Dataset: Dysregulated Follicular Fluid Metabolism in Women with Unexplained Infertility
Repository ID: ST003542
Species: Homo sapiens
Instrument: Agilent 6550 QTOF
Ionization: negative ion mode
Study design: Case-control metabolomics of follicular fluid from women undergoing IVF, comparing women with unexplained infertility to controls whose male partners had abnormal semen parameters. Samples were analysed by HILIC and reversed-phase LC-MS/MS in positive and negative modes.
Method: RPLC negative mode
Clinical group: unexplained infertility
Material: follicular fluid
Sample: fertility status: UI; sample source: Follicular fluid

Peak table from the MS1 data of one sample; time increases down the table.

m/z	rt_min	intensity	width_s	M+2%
901.0242	13.41	2.9e3	294	-
895.6006	13.41	2.8e3	85	-
987.0304	13.41	2.6e3	299	-
759.0184	13.52	3.7e3	296	-
783.0196	13.52	3.7e3	289	-
811.0202	13.52	3.6e3	285	-
937.0273	13.52	2.7e3	300	-
747.0178	13.60	3.8e3	290	-
917.0277	13.60	2.7e3	293	-
933.0269	13.60	2.7e3	296	-
967.0300	13.60	2.5e3	296	-
961.5508	13.60	1.9e3	63	-
769.0173	13.64	3.7e3	296	-
765.0200	13.64	3.6e3	290	-
781.0163	13.64	3.4e3	299	-
845.0194	13.64	3.1e3	293	-
795.0157	13.70	3.7e3	231	-
829.0217	13.70	3.2e3	292	-
859.0237	13.70	3.1e3	299	-
897.0267	13.70	2.8e3	292	-
947.0275	13.79	2.7e3	289	-
981.0298	13.79	2.4e3	296	-
195.0037	13.79	1.9e3	46	-
797.0212	13.83	3.4e3	293	-
238.9968	13.83	2.8e3	40	-
510.8829	13.83	1.7e3	233	-
885.0257	13.89	3.1e3	292	-
717.0157	13.97	3.8e3	296	-
989.0266	13.97	2.4e3	296	-
843.0224	14.02	3.5e3	289	-
875.0243	14.02	3.2e3	293	-
915.0267	14.02	2.8e3	296	-
993.0316	14.02	2.3e3	286	-
104.9949	14.02	1.5e3	41	-
767.0193	14.07	3.4e3	296	-
893.0262	14.07	3.0e3	291	-
241.0079	14.16	3.2e3	103	-
827.0219	14.16	3.2e3	296	-
190.9935	14.19	3.6e3	281	-
821.5642	14.19	3.5e3	130	-
